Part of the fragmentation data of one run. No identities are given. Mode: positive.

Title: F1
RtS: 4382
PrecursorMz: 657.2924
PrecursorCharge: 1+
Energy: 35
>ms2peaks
532.0538 = 100
640.4175 = 68
639.3362 = 49
558.0444 = 40
405.3307 = 39
649.5434 = 39
529.3604 = 29
578.3737 = 29
632.8273 = 24
614.9485 = 24
253.9222 = 22
491.4056 = 22
577.5856 = 22
648.6008 = 22
634.6736 = 20
467.4097 = 20
356.3940 = 20
558.8751 = 20
589.2606 = 19
406.2032 = 19
530.9770 = 18
612.2322 = 18

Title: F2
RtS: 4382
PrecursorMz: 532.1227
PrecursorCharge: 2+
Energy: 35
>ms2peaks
406.1739 = 100
406.8075 = 31

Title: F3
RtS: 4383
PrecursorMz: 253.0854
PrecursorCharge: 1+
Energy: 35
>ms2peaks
150.9163 = 100
238.0950 = 12
128.9217 = 10
225.0641 = 9
197.0688 = 4
179.0637 = 3

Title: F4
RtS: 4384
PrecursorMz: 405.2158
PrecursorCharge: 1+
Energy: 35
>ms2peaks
387.2669 = 100
213.0425 = 43
388.2728 = 36
275.1748 = 29
377.2955 = 26
369.2724 = 24
359.2633 = 16
235.0632 = 15
280.1727 = 14
370.3627 = 9
378.3968 = 9
253.1343 = 7
276.2682 = 7
343.3251 = 6
341.3023 = 6
360.3061 = 5
214.0649 = 5
167.0624 = 5
131.0118 = 5
289.1382 = 4
197.1324 = 3
195.0945 = 3

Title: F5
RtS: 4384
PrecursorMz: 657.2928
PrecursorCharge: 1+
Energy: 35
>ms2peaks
531.6801 = 100
640.3641 = 84
532.3146 = 67
425.9066 = 60
406.1287 = 53
320.6706 = 50
355.4364 = 47
502.1392 = 45
589.6474 = 36
365.1692 = 35
601.1968 = 33
393.3340 = 30
410.1098 = 30
577.7680 = 28
275.1164 = 28
475.3759 = 25
639.2036 = 20
271.0660 = 20
376.1161 = 18

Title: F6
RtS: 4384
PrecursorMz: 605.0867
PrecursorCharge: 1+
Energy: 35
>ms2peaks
352.9985 = 100
309.1938 = 14

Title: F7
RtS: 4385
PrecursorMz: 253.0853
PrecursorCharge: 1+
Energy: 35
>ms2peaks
151.0102 = 100
238.1209 = 19
225.1223 = 10
129.0011 = 10
152.0339 = 6
197.1880 = 5
179.0035 = 4
167.0278 = 3

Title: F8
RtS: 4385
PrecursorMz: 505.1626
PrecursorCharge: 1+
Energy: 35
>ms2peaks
253.1631 = 100
487.4460 = 43
421.3770 = 20
337.2207 = 13
469.2530 = 12
333.2706 = 11
461.4420 = 10
331.1240 = 9
381.3406 = 8
477.3100 = 8
295.3300 = 8
473.3324 = 8
309.0391 = 8
406.1943 = 7
459.0055 = 7
351.3673 = 7
162.9729 = 7
296.7881 = 6
327.2019 = 5
280.2408 = 5
177.9878 = 5
263.0485 = 5

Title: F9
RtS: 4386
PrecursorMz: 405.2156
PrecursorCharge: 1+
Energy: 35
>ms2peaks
387.2768 = 100
213.0481 = 42
388.2862 = 31
275.1919 = 28
369.2560 = 25
377.3177 = 23
359.2515 = 16
235.0984 = 13
280.2006 = 9
370.2672 = 8
378.2803 = 7
276.2087 = 6
167.0087 = 6
288.8294 = 5
343.2524 = 5
214.0621 = 5
360.2989 = 5
341.2358 = 5
253.0941 = 4
293.1724 = 4
131.0068 = 4
197.1293 = 4

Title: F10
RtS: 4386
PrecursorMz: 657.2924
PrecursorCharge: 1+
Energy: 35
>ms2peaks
639.6759 = 100
531.5016 = 56
640.5734 = 29
406.1956 = 27
395.0898 = 25
405.0752 = 25
472.2292 = 24
527.5643 = 22
532.2971 = 21
534.3795 = 21
622.5508 = 19
576.5410 = 18
599.4253 = 18
577.6384 = 18
611.1625 = 17
634.7584 = 16
566.7979 = 15
580.7559 = 14
344.2926 = 13
609.3176 = 12
581.4518 = 11
549.2025 = 11

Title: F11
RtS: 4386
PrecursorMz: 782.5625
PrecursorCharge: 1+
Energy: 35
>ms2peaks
764.6512 = 100
583.1879 = 96
530.1757 = 95
627.1840 = 75
628.6307 = 71
550.2837 = 60
614.5630 = 44
747.2437 = 41
446.4397 = 40
486.1548 = 40
733.9741 = 40
505.4244 = 36
649.3307 = 36
765.5825 = 36
752.4720 = 36
728.6224 = 35
504.7184 = 33
525.2543 = 29

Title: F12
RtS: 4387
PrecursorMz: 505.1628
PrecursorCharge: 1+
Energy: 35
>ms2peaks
487.5056 = 100
459.2177 = 51
297.0267 = 17
253.1703 = 17
329.3235 = 16
358.3482 = 13
443.0232 = 12
234.9976 = 11
462.3640 = 11
425.1401 = 11
347.1358 = 10
353.3006 = 10
333.1939 = 9
357.1692 = 9
330.3915 = 9

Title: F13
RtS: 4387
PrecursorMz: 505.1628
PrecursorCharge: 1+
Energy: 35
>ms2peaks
253.1932 = 100
488.2903 = 32
460.2456 = 27
254.1346 = 26
496.5297 = 22
445.2065 = 12
398.3944 = 9
313.0753 = 9
405.3225 = 9
489.0168 = 8
357.7226 = 8
439.1902 = 7
447.3395 = 6
311.1161 = 6
325.1298 = 6
443.1849 = 6
362.2875 = 6
478.2389 = 5
301.3680 = 4
441.5202 = 4
185.2048 = 4
474.3667 = 4

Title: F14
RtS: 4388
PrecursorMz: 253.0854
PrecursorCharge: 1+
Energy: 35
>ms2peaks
152.0301 = 100
150.9386 = 69
153.0394 = 47
239.0677 = 22
227.1769 = 14
240.0896 = 14
226.1172 = 13
129.9831 = 11
128.9128 = 6
198.1214 = 5
180.1135 = 4
131.0151 = 4
186.1705 = 4
199.1130 = 4
103.9594 = 3
167.0929 = 3

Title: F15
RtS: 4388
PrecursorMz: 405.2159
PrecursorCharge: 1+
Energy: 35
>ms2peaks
387.2745 = 100
213.0662 = 46
388.2650 = 34
275.2039 = 29
377.3239 = 25
369.2952 = 24
359.2534 = 16
235.1241 = 13
370.3910 = 8
378.2900 = 8
343.3444 = 7
276.2343 = 7
360.2975 = 6
214.0835 = 5
280.3052 = 5
131.0334 = 5
341.2921 = 5
167.0903 = 5
195.1582 = 4
293.2484 = 4
257.2082 = 4
209.1060 = 3

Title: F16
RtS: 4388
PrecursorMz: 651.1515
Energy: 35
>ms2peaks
524.4843 = 100
271.2045 = 32
519.2203 = 18
525.1168 = 6
398.0265 = 5
399.1268 = 5

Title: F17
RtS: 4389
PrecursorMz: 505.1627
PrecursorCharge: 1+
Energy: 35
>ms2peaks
487.3723 = 100
253.1104 = 65
301.2233 = 51
459.2953 = 38
469.5240 = 26
345.3516 = 24
420.8637 = 20
496.3430 = 18
239.0177 = 17
313.1808 = 14
488.3033 = 12
398.2025 = 12
363.0094 = 11
307.0027 = 11
391.2527 = 10
413.3885 = 10
319.2058 = 9
405.1861 = 9
254.9016 = 8
407.0477 = 8
431.3780 = 8
401.3250 = 6

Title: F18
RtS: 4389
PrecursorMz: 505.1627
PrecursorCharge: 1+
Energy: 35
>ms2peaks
253.1603 = 100
497.2108 = 56
254.1435 = 51
459.8916 = 46
488.2622 = 46
233.1615 = 33
297.1947 = 32
441.2041 = 32
487.3197 = 32
463.2436 = 24
405.1692 = 23
452.7895 = 19
489.3044 = 18
480.8922 = 17
442.0523 = 17
291.8575 = 16
372.0623 = 15
395.1576 = 15
356.4044 = 14
482.8964 = 14
261.2931 = 14
338.3026 = 14

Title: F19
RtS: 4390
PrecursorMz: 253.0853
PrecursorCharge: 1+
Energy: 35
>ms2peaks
151.9543 = 100
150.9452 = 64
152.9910 = 56
240.1272 = 20
239.0693 = 18
226.1526 = 13
130.0346 = 9
227.0533 = 9
129.0300 = 9
198.1626 = 6
199.0796 = 5
130.9846 = 5
180.1800 = 4
168.0847 = 4
167.1644 = 3

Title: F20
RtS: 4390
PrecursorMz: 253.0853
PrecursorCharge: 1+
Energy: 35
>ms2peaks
150.9221 = 100
238.1081 = 12
225.0666 = 11
128.9952 = 10
197.1057 = 4
179.1109 = 4
185.1243 = 4
102.9595 = 3

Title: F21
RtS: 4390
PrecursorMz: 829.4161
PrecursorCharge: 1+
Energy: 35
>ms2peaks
793.3683 = 100
811.5807 = 86
613.4512 = 74
501.3638 = 64
649.5007 = 37
810.6867 = 31
749.5388 = 31
569.5078 = 23
631.4649 = 22
689.4837 = 20
585.5880 = 19
483.3954 = 18
717.3729 = 16
775.4023 = 12
500.0361 = 12
753.5341 = 11
519.4998 = 9
567.4321 = 8
503.4790 = 8
415.4996 = 7
595.6749 = 6
577.2989 = 6

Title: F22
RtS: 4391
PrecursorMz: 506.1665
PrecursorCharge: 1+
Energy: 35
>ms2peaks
253.1571 = 100
254.1700 = 57
487.6862 = 39
488.4775 = 28
443.3227 = 25
401.3614 = 24
432.4242 = 21
277.3294 = 18
475.8168 = 18
496.9603 = 17
262.2376 = 15
382.2383 = 13
441.2846 = 13
439.2867 = 13
423.4254 = 12
367.1812 = 11
445.4687 = 11
471.4672 = 10
302.0515 = 9
354.9708 = 8
301.2137 = 7
489.1744 = 7

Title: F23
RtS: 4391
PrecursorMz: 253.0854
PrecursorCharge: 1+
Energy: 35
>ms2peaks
151.9546 = 100
150.9592 = 87
152.9789 = 53
240.1375 = 19
239.2334 = 13
128.9985 = 13
227.1542 = 12
130.0049 = 11
226.1288 = 9
198.1554 = 6
131.0106 = 5
180.0918 = 5
169.0819 = 4
225.0866 = 4
168.0369 = 4

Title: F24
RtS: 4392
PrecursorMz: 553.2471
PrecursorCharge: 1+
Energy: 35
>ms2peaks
405.1680 = 100
477.3290 = 12
423.2192 = 10
329.2538 = 7
535.3113 = 4

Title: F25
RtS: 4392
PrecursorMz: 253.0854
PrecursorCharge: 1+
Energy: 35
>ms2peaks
151.0008 = 100
238.0724 = 18
225.1052 = 9
128.9554 = 8
197.1045 = 5
167.1142 = 3

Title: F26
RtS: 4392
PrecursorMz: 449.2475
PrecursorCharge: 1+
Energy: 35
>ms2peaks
359.2610 = 100
257.0258 = 35
209.0931 = 14
431.2707 = 13
413.2892 = 7
361.3544 = 6
297.3098 = 6
239.0251 = 6
263.3214 = 5
191.2211 = 4
440.0534 = 4
235.2063 = 4
303.0777 = 4
325.3786 = 4
277.1418 = 3
379.4325 = 3

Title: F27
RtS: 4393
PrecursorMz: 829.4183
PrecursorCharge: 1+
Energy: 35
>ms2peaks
811.5507 = 100
793.5817 = 60
613.6030 = 45
501.5245 = 39
649.3575 = 21
631.4573 = 20
749.5558 = 16
810.5001 = 14
567.4987 = 14
483.5604 = 13
792.6331 = 12
775.4358 = 12
569.6648 = 11
717.4816 = 11
363.2409 = 9
753.6122 = 9
689.6479 = 8
415.3422 = 7
503.4595 = 6
747.6122 = 6
671.4695 = 5
500.3299 = 5

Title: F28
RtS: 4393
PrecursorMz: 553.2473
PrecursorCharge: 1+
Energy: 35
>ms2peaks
405.2062 = 100
477.3379 = 16
329.3269 = 10
423.2562 = 8
535.2973 = 5
422.5145 = 3

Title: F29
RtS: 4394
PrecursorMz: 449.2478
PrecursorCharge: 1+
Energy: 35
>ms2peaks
359.2514 = 100
257.1574 = 25
431.3773 = 13
239.0350 = 8
209.1523 = 7
191.0261 = 7
327.2441 = 5
403.3504 = 5
391.3503 = 5
234.9758 = 4
297.2657 = 4
302.8829 = 4
263.1492 = 4
440.2597 = 3
325.3346 = 3

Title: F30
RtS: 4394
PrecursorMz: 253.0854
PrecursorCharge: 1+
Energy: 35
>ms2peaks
151.0567 = 100
238.1553 = 19
129.0205 = 10
225.1110 = 9
197.1330 = 4
152.0526 = 4
185.0145 = 3

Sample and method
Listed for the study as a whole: Petroselinum crispum, blank sample
MS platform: LTQ-FT (Thermo Fisher Scientific)
Run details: tissue: root; organism: Petroselinum crispum; cultivar: Paramount; treatment: cultivation shelf grown, 15N labeled
Title: LC-MS analysis of parsley
